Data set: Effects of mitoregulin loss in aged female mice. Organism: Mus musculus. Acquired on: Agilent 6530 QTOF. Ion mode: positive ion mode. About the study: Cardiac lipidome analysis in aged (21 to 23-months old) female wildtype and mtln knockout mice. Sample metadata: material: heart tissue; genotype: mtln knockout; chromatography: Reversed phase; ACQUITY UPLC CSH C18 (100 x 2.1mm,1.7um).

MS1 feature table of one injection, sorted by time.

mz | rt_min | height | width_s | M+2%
426.369 | 3.36 | 4.2e3 | 5 | -
216.159 | 3.36 | 2.8e3 | 8 | -
604.365 | 3.37 | 1.7e4 | 9 | 11
634.422 | 3.37 | 1.2e4 | 81 | -
1078.567 | 3.37 | 6.6e3 | 5 | 26
630.380 | 3.37 | 6.0e3 | 9 | -
464.411 | 3.37 | 5.5e3 | 7 | -
576.332 | 3.37 | 5.4e3 | 9 | -
397.204 | 3.37 | 3.1e3 | 9 | -
648.389 | 3.37 | 2.7e3 | 8 | -
553.257 | 3.37 | 1.9e3 | 16 | -
411.181 | 3.37 | 1.8e3 | 7 | -
646.415 | 3.38 | 2.1e3 | 9 | -
300.289 | 3.39 | 5.7e3 | 6 | -
223.119 | 3.39 | 1.9e3 | 11 | -
616.052 | 3.43 | 2.4e4 | 14 | -
250.177 | 3.43 | 4.4e3 | 6 | -
831.488 | 3.43 | 3.5e3 | 7 | -
221.173 | 3.43 | 2.9e3 | 6 | -
228.195 | 3.44 | 1.6e4 | 7 | -
923.573 | 3.44 | 1.5e4 | 12 | -
462.542 | 3.44 | 6.6e3 | 11 | -
462.291 | 3.44 | 5.6e3 | 14 | -
266.169 | 3.44 | 2.2e3 | 6 | -
440.398 | 3.44 | 2.0e3 | 6 | -
244.190 | 3.45 | 7.2e3 | 7 | -
226.180 | 3.45 | 6.4e3 | 7 | -
554.682 | 3.45 | 2.4e3 | 5 | -
651.490 | 3.47 | 2.7e3 | 6 | -
562.327 | 3.50 | 9.3e3 | 5 | -
530.379 | 3.50 | 6.1e3 | 6 | -
1047.733 | 3.50 | 3.4e3 | 4 | -
1069.715 | 3.50 | 3.2e3 | 4 | 30
614.341 | 3.50 | 3.1e3 | 7 | -
104.107 | 3.51 | 3.5e3 | 9 | -
355.367 | 3.51 | 2.8e3 | 6 | -
572.487 | 3.51 | 1.8e3 | 6 | -
620.411 | 3.52 | 2.3e3 | 36 | -
440.420 | 3.52 | 2.2e3 | 8 | -
216.159 | 3.56 | 1.7e4 | 6 | -
198.149 | 3.56 | 9.5e3 | 6 | -
737.565 | 3.56 | 8.8e3 | 4 | -
193.144 | 3.56 | 5.8e3 | 6 | -
457.400 | 3.56 | 4.9e3 | 6 | -
715.583 | 3.56 | 4.6e3 | 4 | 16
135.117 | 3.56 | 3.3e3 | 9 | -
507.332 | 3.56 | 2.3e3 | 18 | -
163.112 | 3.56 | 2.3e3 | 6 | -
199.147 | 3.56 | 2.3e3 | 7 | -
445.400 | 3.57 | 1.7e4 | 6 | 6
396.250 | 3.57 | 1.5e4 | 6 | 10
459.414 | 3.57 | 9.2e3 | 5 | -
403.351 | 3.57 | 6.1e3 | 6 | -
183.137 | 3.57 | 3.7e3 | 6 | -
238.137 | 3.57 | 2.8e3 | 7 | -
402.335 | 3.57 | 2.5e3 | 7 | -
731.589 | 3.57 | 2.0e3 | 6 | -
417.356 | 3.57 | 1.8e3 | 6 | -
574.371 | 3.58 | 3.5e3 | 9 | -
334.274 | 3.58 | 2.4e3 | 8 | -
240.152 | 3.58 | 1.9e3 | 31 | -
382.368 | 3.59 | 2.4e4 | 6 | 6
395.245 | 3.59 | 7.6e3 | 7 | -
591.853 | 3.59 | 2.1e3 | 9 | -
1183.712 | 3.60 | 1.1e4 | 7 | 58
361.233 | 3.60 | 2.1e3 | 6 | -
720.783 | 3.62 | 3.2e3 | 56 | -
378.333 | 3.62 | 2.1e3 | 9 | -
427.304 | 3.63 | 1.2e4 | 6 | -
326.304 | 3.63 | 4.0e3 | 7 | -
338.341 | 3.63 | 2.8e3 | 9 | -
422.349 | 3.63 | 2.6e3 | 6 | -
465.064 | 3.63 | 1.9e3 | 38 | -
546.434 | 3.64 | 2.8e4 | 5 | 8
497.288 | 3.64 | 1.9e4 | 6 | 15
381.299 | 3.64 | 1.6e4 | 4 | -
560.452 | 3.64 | 1.1e4 | 5 | -
504.387 | 3.64 | 9.9e3 | 4 | -
256.263 | 3.64 | 9.2e3 | 6 | -
399.311 | 3.64 | 7.8e3 | 5 | -
465.338 | 3.64 | 6.9e3 | 6 | -
558.437 | 3.64 | 6.7e3 | 5 | -
748.957 | 3.64 | 3.9e3 | 7 | -
400.326 | 3.64 | 2.7e3 | 3 | -
454.324 | 3.64 | 2.5e3 | 4 | -
598.394 | 3.64 | 2.1e3 | 6 | -
466.350 | 3.64 | 2.0e3 | 4 | -
708.955 | 3.65 | 2.0e4 | 9 | -
532.420 | 3.65 | 3.1e3 | 5 | -
472.973 | 3.65 | 3.0e3 | 10 | -
720.450 | 3.65 | 2.8e3 | 58 | -
499.641 | 3.65 | 1.8e3 | 8 | -
405.285 | 3.66 | 3.6e3 | 7 | -
550.380 | 3.66 | 2.9e3 | 7 | -
1416.898 | 3.66 | 2.3e3 | 9 | 50
1117.613 | 3.68 | 1.9e4 | 4 | 24
1112.659 | 3.68 | 3.7e3 | 4 | -
892.561 | 3.68 | 2.2e3 | 3 | -
117.054 | 3.68 | 2.0e3 | 4 | -
994.597 | 3.68 | 1.8e3 | 4 | -
1290.630 | 3.69 | 1.1e4 | 3 | 30
675.262 | 3.69 | 8.8e3 | 4 | -
1360.709 | 3.69 | 8.2e3 | 4 | 41
736.412 | 3.69 | 6.9e3 | 5 | -
1295.585 | 3.69 | 5.7e3 | 4 | -
1374.726 | 3.69 | 4.9e3 | 4 | 33
711.403 | 3.69 | 3.1e3 | 6 | -
548.307 | 3.69 | 3.0e3 | 5 | -
752.446 | 3.69 | 3.0e3 | 6 | 52
473.308 | 3.69 | 2.5e3 | 11 | -
643.317 | 3.69 | 2.3e3 | 4 | -
668.350 | 3.69 | 2.2e3 | 4 | -
681.345 | 3.69 | 2.1e3 | 4 | -
682.370 | 3.70 | 9.6e3 | 4 | 12
658.417 | 3.70 | 2.7e3 | 4 | -
541.050 | 3.70 | 2.0e3 | 7 | -
532.010 | 3.70 | 1.9e3 | 12 | -
608.389 | 3.70 | 1.8e3 | 10 | -
953.444 | 3.71 | 2.1e3 | 6 | -
939.430 | 3.71 | 1.9e3 | 5 | -
454.389 | 3.72 | 2.0e4 | 5 | 6
649.100 | 3.72 | 2.3e3 | 43 | -
306.204 | 3.72 | 2.2e3 | 4 | -
535.675 | 3.73 | 6.6e3 | 6 | -
1001.560 | 3.73 | 3.9e3 | 5 | -
268.225 | 3.73 | 1.9e3 | 4 | -
283.263 | 3.75 | 2.5e4 | 5 | -
343.284 | 3.75 | 1.3e4 | 5 | -
546.019 | 3.75 | 1.3e4 | 11 | -
546.687 | 3.75 | 1.2e4 | 10 | -
634.758 | 3.75 | 9.3e3 | 97 | -
803.007 | 3.75 | 9.1e3 | 7 | -
410.269 | 3.75 | 3.5e3 | 11 | -
409.767 | 3.75 | 3.1e3 | 9 | -
265.252 | 3.75 | 2.6e3 | 6 | -
261.131 | 3.75 | 2.4e3 | 20 | -
531.675 | 3.75 | 2.2e3 | 12 | -
223.117 | 3.75 | 1.9e3 | 10 | -
818.524 | 3.76 | 1.1e4 | 11 | -
410.019 | 3.76 | 2.5e3 | 13 | -
349.289 | 3.76 | 2.0e3 | 5 | -
534.028 | 3.76 | 1.9e3 | 12 | -
239.219 | 3.76 | 1.9e3 | 11 | -
536.104 | 3.76 | 1.9e3 | 9 | -
500.274 | 3.77 | 6.6e3 | 5 | -
674.461 | 3.77 | 4.8e3 | 4 | -
501.274 | 3.77 | 4.0e3 | 4 | -
679.419 | 3.77 | 3.3e3 | 4 | -
999.534 | 3.77 | 2.8e3 | 5 | -
535.855 | 3.77 | 1.9e3 | 48 | -
469.294 | 3.78 | 8.0e3 | 6 | -
476.070 | 3.78 | 6.0e3 | 90 | -
556.391 | 3.78 | 2.1e3 | 10 | -
692.422 | 3.78 | 1.9e3 | 4 | -
431.336 | 3.79 | 1.1e4 | 5 | -
413.327 | 3.79 | 8.1e3 | 6 | -
437.345 | 3.79 | 3.8e3 | 8 | -
588.379 | 3.79 | 2.9e3 | 15 | -
806.646 | 3.79 | 2.9e3 | 4 | -
867.550 | 3.79 | 2.9e3 | 9 | -
758.794 | 3.79 | 2.8e3 | 18 | -
635.093 | 3.81 | 6.1e3 | 95 | -
395.361 | 3.81 | 2.9e3 | 6 | -
385.271 | 3.81 | 2.2e3 | 7 | -
476.821 | 3.81 | 2.1e3 | 30 | -
569.353 | 3.81 | 2.1e3 | 11 | -
505.332 | 3.81 | 2.0e3 | 11 | -
242.284 | 3.81 | 2.0e3 | 174 | -
442.442 | 3.82 | 7.9e3 | 4 | -
700.406 | 3.82 | 7.5e3 | 8 | -
212.200 | 3.82 | 5.7e3 | 7 | -
549.352 | 3.82 | 4.0e3 | 44 | -
729.648 | 3.82 | 3.2e3 | 5 | -
427.419 | 3.82 | 2.4e3 | 6 | -
455.456 | 3.83 | 1.7e4 | 6 | -
392.294 | 3.83 | 5.6e3 | 7 | -
525.689 | 3.83 | 2.9e3 | 39 | -
317.144 | 3.83 | 2.6e3 | 9 | -
563.551 | 3.83 | 2.6e3 | 4 | -
399.391 | 3.83 | 2.6e3 | 6 | -
758.463 | 3.83 | 2.2e3 | 18 | -
394.282 | 3.83 | 2.1e3 | 6 | -
303.130 | 3.83 | 1.9e3 | 9 | -
398.368 | 3.83 | 1.8e3 | 5 | -
336.326 | 3.84 | 2.6e4 | 8 | -
360.344 | 3.84 | 3.2e3 | 7 | -
583.126 | 3.84 | 2.0e3 | 46 | -
487.332 | 3.84 | 1.8e3 | 26 | -
356.350 | 3.85 | 6.2e3 | 37 | -
263.179 | 3.85 | 4.1e3 | 4 | -
405.279 | 3.85 | 3.4e3 | 41 | -
805.973 | 3.85 | 3.2e3 | 6 | -
644.091 | 3.85 | 2.9e3 | 45 | -
541.043 | 3.85 | 2.4e3 | 18 | -
547.618 | 3.85 | 2.2e3 | 40 | -
537.651 | 3.85 | 2.1e3 | 6 | -
364.356 | 3.86 | 1.9e3 | 4 | -
951.131 | 3.88 | 3.2e3 | 41 | -
420.335 | 3.88 | 1.8e3 | 11 | -
331.285 | 3.89 | 2.2e4 | 5 | -
353.267 | 3.89 | 1.9e4 | 5 | -
683.543 | 3.89 | 1.5e4 | 4 | 13
348.311 | 3.89 | 1.1e4 | 5 | -
510.388 | 3.89 | 4.7e3 | 4 | -
313.273 | 3.89 | 4.1e3 | 5 | -
691.529 | 3.89 | 3.4e3 | 4 | -
394.289 | 3.89 | 3.3e3 | 6 | -
467.336 | 3.89 | 3.2e3 | 5 | -
867.561 | 3.89 | 2.7e3 | 28 | -
140.068 | 3.89 | 2.4e3 | 5 | -
462.383 | 3.89 | 2.2e3 | 4 | -
466.331 | 3.89 | 2.1e3 | 4 | -
533.296 | 3.89 | 1.9e3 | 11 | -
531.278 | 3.90 | 1.8e4 | 14 | -
437.194 | 3.90 | 1.7e4 | 8 | -
366.335 | 3.90 | 3.2e3 | 8 | -
768.512 | 3.90 | 2.3e3 | 8 | -
649.434 | 3.90 | 2.2e3 | 31 | -
460.696 | 3.90 | 2.2e3 | 28 | -
369.247 | 3.90 | 1.8e3 | 4 | -
553.256 | 3.91 | 5.5e3 | 11 | -
729.485 | 3.91 | 4.0e3 | 30 | -
951.633 | 3.91 | 3.7e3 | 36 | -
814.499 | 3.91 | 2.7e3 | 88 | -
488.305 | 3.91 | 2.6e3 | 14 | -
388.318 | 3.91 | 2.4e3 | 6 | -
485.356 | 3.91 | 2.3e3 | 6 | -
766.828 | 3.92 | 5.2e3 | 23 | -
437.327 | 3.92 | 3.2e3 | 4 | -
1149.734 | 3.92 | 2.2e3 | 12 | -
512.341 | 3.92 | 2.0e3 | 13 | -
538.387 | 3.94 | 9.3e3 | 5 | -
422.398 | 3.94 | 4.9e3 | 4 | -
514.321 | 3.94 | 3.2e3 | 35 | -
687.114 | 3.94 | 2.3e3 | 32 | -
554.706 | 3.94 | 2.2e3 | 45 | -
437.895 | 3.94 | 1.9e3 | 36 | -
547.114 | 3.95 | 5.9e3 | 33 | -
575.374 | 3.95 | 5.8e3 | 18 | -
358.366 | 3.95 | 4.6e3 | 70 | -
597.390 | 3.95 | 3.4e3 | 5 | -
380.351 | 3.95 | 3.1e3 | 6 | -
576.125 | 3.95 | 2.7e3 | 19 | -
471.797 | 3.95 | 2.6e3 | 4 | -
687.448 | 3.95 | 2.4e3 | 14 | -
942.582 | 3.95 | 2.2e3 | 6 | -
515.332 | 3.95 | 2.0e3 | 29 | -
402.333 | 3.95 | 1.8e3 | 6 | -
504.388 | 3.96 | 1.2e4 | 6 | 10
546.865 | 3.96 | 4.7e3 | 35 | -
881.561 | 3.96 | 2.4e3 | 53 | -
644.424 | 3.96 | 2.2e3 | 54 | -
517.337 | 3.96 | 2.1e3 | 12 | -
549.845 | 3.96 | 1.9e3 | 43 | -
649.404 | 3.97 | 5.3e3 | 4 | -
728.817 | 3.97 | 4.3e3 | 27 | -
587.374 | 3.97 | 4.1e3 | 40 | -
385.272 | 3.97 | 2.6e3 | 4 | -
649.735 | 3.97 | 2.6e3 | 3 | -
619.749 | 3.97 | 2.0e3 | 57 | -
598.385 | 3.97 | 2.0e3 | 22 | -
308.295 | 3.98 | 1.7e4 | 4 | -
575.624 | 3.98 | 6.8e3 | 18 | -
575.874 | 3.98 | 5.5e3 | 18 | -
682.440 | 3.98 | 3.7e3 | 14 | -
460.277 | 3.98 | 3.0e3 | 11 | -
643.756 | 3.98 | 2.8e3 | 43 | -
375.249 | 3.98 | 2.7e3 | 4 | -
619.501 | 3.98 | 2.1e3 | 7 | -
248.221 | 3.98 | 1.8e3 | 28 | -
256.227 | 4.00 | 1.8e4 | 4 | -
254.211 | 4.00 | 4.1e3 | 4 | -
553.368 | 4.00 | 3.8e3 | 5 | -
330.336 | 4.00 | 3.7e3 | 150 | -
554.176 | 4.00 | 3.5e3 | 5 | -
881.057 | 4.00 | 2.8e3 | 37 | -
261.131 | 4.00 | 2.3e3 | 5 | -
555.042 | 4.00 | 2.1e3 | 45 | -
686.458 | 4.00 | 2.0e3 | 10 | -
554.373 | 4.01 | 2.6e3 | 13 | -
729.816 | 4.01 | 2.0e3 | 33 | -
476.320 | 4.02 | 6.1e3 | 26 | -
822.514 | 4.02 | 5.2e3 | 6 | -
221.111 | 4.02 | 3.8e3 | 26 | -
193.158 | 4.03 | 2.6e4 | 5 | -
208.169 | 4.03 | 2.6e4 | 4 | -
777.655 | 4.03 | 2.1e4 | 4 | 12
209.159 | 4.03 | 2.1e4 | 4 | -
386.327 | 4.03 | 2.0e4 | 4 | -
175.147 | 4.03 | 2.0e4 | 5 | -
198.185 | 4.03 | 1.4e4 | 5 | -
368.316 | 4.03 | 1.3e4 | 5 | -
191.143 | 4.03 | 1.3e4 | 5 | -
173.132 | 4.03 | 1.1e4 | 5 | -
629.510 | 4.03 | 1.0e4 | 4 | -
445.394 | 4.03 | 8.6e3 | 6 | -
392.335 | 4.03 | 8.5e3 | 5 | -
430.365 | 4.03 | 8.3e3 | 6 | -
486.434 | 4.03 | 6.8e3 | 4 | -
109.101 | 4.03 | 6.6e3 | 4 | -
402.323 | 4.03 | 6.5e3 | 4 | -
210.180 | 4.03 | 5.9e3 | 4 | -
406.295 | 4.03 | 5.2e3 | 5 | -
163.147 | 4.03 | 4.9e3 | 4 | -
417.368 | 4.03 | 4.4e3 | 5 | -
823.533 | 4.03 | 4.3e3 | 16 | -
242.175 | 4.03 | 4.0e3 | 4 | -
444.380 | 4.03 | 3.7e3 | 4 | -
249.171 | 4.03 | 3.6e3 | 5 | -
192.147 | 4.03 | 3.0e3 | 4 | -
286.237 | 4.03 | 2.9e3 | 4 | -
800.525 | 4.03 | 2.8e3 | 6 | -
220.166 | 4.03 | 2.7e3 | 6 | -
135.117 | 4.03 | 2.6e3 | 14 | -
147.116 | 4.03 | 2.4e3 | 4 | -
149.132 | 4.03 | 2.4e3 | 4 | -
476.433 | 4.03 | 2.2e3 | 4 | -
243.184 | 4.03 | 2.1e3 | 66 | -
113.106 | 4.03 | 2.0e3 | 29 | -
880.557 | 4.04 | 2.8e3 | 50 | -
111.081 | 4.04 | 2.3e3 | 4 | -
151.145 | 4.04 | 2.3e3 | 4 | -
501.338 | 4.04 | 1.8e3 | 4 | -
518.370 | 4.05 | 2.7e4 | 4 | -
466.425 | 4.05 | 2.3e4 | 5 | 8
521.292 | 4.05 | 2.2e4 | 4 | -
523.309 | 4.05 | 1.9e4 | 4 | -
333.236 | 4.05 | 1.3e4 | 8 | -
1065.162 | 4.05 | 4.7e3 | 7 | -
602.463 | 4.05 | 3.2e3 | 4 | -
262.147 | 4.05 | 2.5e3 | 4 | -
711.784 | 4.05 | 2.4e3 | 6 | -
589.447 | 4.05 | 2.1e3 | 4 | -
495.332 | 4.05 | 1.8e3 | 4 | -
710.780 | 4.07 | 1.8e4 | 7 | -
533.337 | 4.07 | 8.5e3 | 7 | -
533.086 | 4.07 | 5.8e3 | 8 | -
442.296 | 4.07 | 2.0e3 | 29 | -
1050.655 | 4.08 | 1.9e4 | 6 | 22
1072.638 | 4.08 | 8.5e3 | 4 | 22
739.452 | 4.08 | 3.8e3 | 5 | -
533.839 | 4.08 | 2.7e3 | 9 | -
618.161 | 4.08 | 2.1e3 | 28 | -
609.275 | 4.09 | 1.5e4 | 4 | -
553.212 | 4.09 | 1.5e4 | 4 | -
687.319 | 4.09 | 1.3e4 | 4 | -
665.336 | 4.09 | 8.2e3 | 5 | -
738.431 | 4.09 | 5.7e3 | 4 | -
764.443 | 4.09 | 4.0e3 | 4 | -
512.334 | 4.09 | 2.7e3 | 11 | -
889.544 | 4.09 | 1.8e3 | 4 | -
890.530 | 4.09 | 1.8e3 | 3 | -
981.474 | 4.10 | 4.8e3 | 4 | -
967.459 | 4.10 | 4.4e3 | 4 | -
384.783 | 4.10 | 4.1e3 | 8 | -
344.228 | 4.10 | 3.7e3 | 303 | -
724.968 | 4.10 | 3.3e3 | 64 | -
703.292 | 4.10 | 3.1e3 | 3 | -
617.912 | 4.10 | 2.6e3 | 21 | -
767.604 | 4.10 | 2.2e3 | 10 | -
687.446 | 4.10 | 2.1e3 | 22 | -
541.060 | 4.10 | 1.8e3 | 6 | -
256.226 | 4.11 | 1.9e4 | 4 | -
465.315 | 4.11 | 8.6e3 | 6 | 16
272.222 | 4.11 | 7.6e3 | 4 | -
254.211 | 4.11 | 6.7e3 | 4 | -
483.648 | 4.11 | 3.0e3 | 85 | -
618.402 | 4.11 | 2.4e3 | 9 | -
488.305 | 4.11 | 2.2e3 | 4 | -
611.389 | 4.11 | 2.1e3 | 31 | -
527.477 | 4.14 | 3.7e3 | 5 | -
696.528 | 4.14 | 2.3e3 | 4 | -
617.660 | 4.14 | 2.0e3 | 25 | -
242.282 | 4.14 | 1.9e3 | 8 | -
641.861 | 4.15 | 4.6e3 | 4 | -
326.303 | 4.15 | 4.5e3 | 4 | -
192.146 | 4.15 | 3.6e3 | 5 | -
107.084 | 4.15 | 2.8e3 | 5 | -
628.474 | 4.15 | 2.5e3 | 6 | -
525.493 | 4.15 | 2.3e3 | 5 | -
147.116 | 4.15 | 2.0e3 | 4 | -
223.180 | 4.15 | 1.9e3 | 5 | -
208.168 | 4.16 | 2.7e4 | 4 | -
198.184 | 4.16 | 2.4e4 | 5 | -
209.158 | 4.16 | 2.3e4 | 4 | -
193.157 | 4.16 | 2.3e4 | 4 | -
777.653 | 4.16 | 2.1e4 | 4 | 14
386.326 | 4.16 | 1.7e4 | 4 | -
175.147 | 4.16 | 1.6e4 | 5 | -
266.171 | 4.16 | 1.5e4 | 6 | -
362.302 | 4.16 | 1.4e4 | 6 | -
489.636 | 4.16 | 1.3e4 | 6 | -
191.142 | 4.16 | 1.3e4 | 5 | -
173.131 | 4.16 | 1.3e4 | 5 | -
222.180 | 4.16 | 1.2e4 | 6 | -
181.158 | 4.16 | 1.1e4 | 5 | -
163.147 | 4.16 | 9.3e3 | 5 | -
368.319 | 4.16 | 8.9e3 | 4 | -
220.166 | 4.16 | 8.7e3 | 6 | -
445.394 | 4.16 | 7.8e3 | 6 | -
